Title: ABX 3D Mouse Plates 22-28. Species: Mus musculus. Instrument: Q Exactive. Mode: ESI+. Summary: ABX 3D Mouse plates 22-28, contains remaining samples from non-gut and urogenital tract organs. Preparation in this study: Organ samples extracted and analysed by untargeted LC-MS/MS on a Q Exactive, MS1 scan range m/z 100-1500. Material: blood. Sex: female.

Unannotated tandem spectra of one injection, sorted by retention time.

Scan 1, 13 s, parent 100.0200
82.0138, 100; 58.9982, 67; 58.9537, 66; 77.0084, 52
84.0808, 10; 59.9408, 10; 95.0187, 9; 83.0146, 6
59.9990, 5; 58.9330, 4

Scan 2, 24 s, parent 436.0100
391.1420, 100; 294.9287, 69; 322.9244, 64; 286.0638, 54
332.0691, 47; 196.9523, 47; 214.9621, 46; 392.1464, 41
310.0350, 33; 356.0414, 30; 127.0322, 27; 60.0811, 17
276.9178, 16; 242.9575, 16; 328.0448, 16; 338.0295, 15
162.0545, 15; 287.0670, 13

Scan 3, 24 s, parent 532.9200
168.9894, 100; 140.9945, 57; 266.9658, 42; 98.9840, 16
248.9557, 8

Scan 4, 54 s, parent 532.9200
168.9894, 100; 140.9942, 51; 266.9657, 39; 98.9844, 10

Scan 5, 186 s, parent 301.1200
241.0967, 100; 256.0966, 69; 283.1066, 62; 255.1130, 42
226.0739, 31; 229.0965, 24; 245.0692, 11; 137.0711, 8
284.1107, 7; 66.0049, 6; 224.9395, 6; 123.0433, 6
169.9334, 5; 230.9793, 5; 85.8874, 5; 65.9279, 4

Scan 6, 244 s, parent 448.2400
448.2368, 100; 395.7836, 8; 87.0678, 7; 244.9957, 7
64.0104, 7; 131.1480, 6; 52.9053, 6

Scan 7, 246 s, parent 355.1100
305.0692, 100; 259.1181, 99; 243.0869, 23; 200.0810, 9
257.1035, 8; 244.0943, 7

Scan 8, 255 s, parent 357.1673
357.1665, 100; 90.9764, 28; 295.1056, 12; 253.0973, 10
340.1280, 8; 158.1853, 6; 233.9005, 6; 98.0213, 6
73.9965, 5

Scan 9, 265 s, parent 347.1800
347.1824, 100; 80.9478, 11; 315.1960, 9; 272.1105, 7
99.0804, 6; 246.9230, 6; 55.0547, 5

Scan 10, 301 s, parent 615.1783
615.1814, 100; 86.0966, 12; 104.1070, 10; 556.1657, 8
72.0810, 8; 298.7459, 6; 109.9091, 6; 84.0810, 5

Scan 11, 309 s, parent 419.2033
419.1977, 100; 219.0986, 12; 90.9765, 8; 55.0636, 6

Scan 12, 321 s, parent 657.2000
616.1757, 100; 557.1635, 36; 617.1786, 21; 86.0964, 7
498.1509, 5; 558.1639, 5

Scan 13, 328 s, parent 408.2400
408.2427, 100; 89.3093, 5; 50.6294, 5; 78.3720, 5
72.8568, 5; 57.3925, 4; 62.7586, 4; 62.0002, 4

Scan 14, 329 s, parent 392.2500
392.2475, 100; 351.1840, 10; 283.8006, 7; 189.8244, 7
258.8797, 6; 90.0473, 6; 242.1794, 6; 106.8508, 6
70.9379, 5

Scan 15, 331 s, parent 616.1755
616.1757, 100; 557.1627, 50; 498.1490, 18; 558.1662, 9
499.1556, 3

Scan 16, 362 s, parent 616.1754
616.1757, 100; 557.1624, 51; 498.1503, 15; 558.1663, 8
104.1068, 3

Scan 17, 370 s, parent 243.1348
243.1361, 100; 174.8985, 6

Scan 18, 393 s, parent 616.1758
616.1760, 100; 557.1624, 52; 498.1466, 14; 558.1651, 13
59.0494, 7

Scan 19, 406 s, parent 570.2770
465.2337, 100; 483.2446, 45; 124.9374, 24; 142.9482, 11
219.1132, 6; 114.0461, 6; 396.9913, 6; 372.8240, 6
230.0825, 5; 84.8868, 5

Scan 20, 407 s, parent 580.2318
184.0730, 100; 283.9615, 42; 227.9359, 30; 86.0963, 13
104.1069, 5

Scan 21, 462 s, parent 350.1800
309.1499, 100; 327.1613, 75; 307.1342, 50; 305.1189, 13
310.1529, 6; 328.1622, 6; 325.1456, 5; 72.9373, 4

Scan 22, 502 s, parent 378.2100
337.1825, 100; 355.1927, 65; 335.1658, 47; 184.0729, 14
57.0703, 8; 338.1842, 7; 356.1957, 7; 333.1497, 6
364.7475, 4

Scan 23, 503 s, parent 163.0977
113.9635, 100; 163.0975, 50; 131.9741, 34; 72.9373, 27
90.9476, 10; 105.0333, 8; 71.9294, 5; 112.9665, 4

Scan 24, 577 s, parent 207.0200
115.9639, 100; 133.9745, 28; 184.0012, 12; 165.9910, 8

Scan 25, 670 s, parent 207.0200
115.9639, 100; 133.9744, 29; 184.0019, 14; 165.9907, 9

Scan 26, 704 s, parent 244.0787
244.0794, 100; 226.0683, 11; 210.8841, 5; 202.1349, 5
50.0495, 4

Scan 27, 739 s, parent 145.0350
122.0190, 100; 121.9660, 44; 84.9597, 11; 62.9294, 7
103.9554, 5; 97.0076, 5
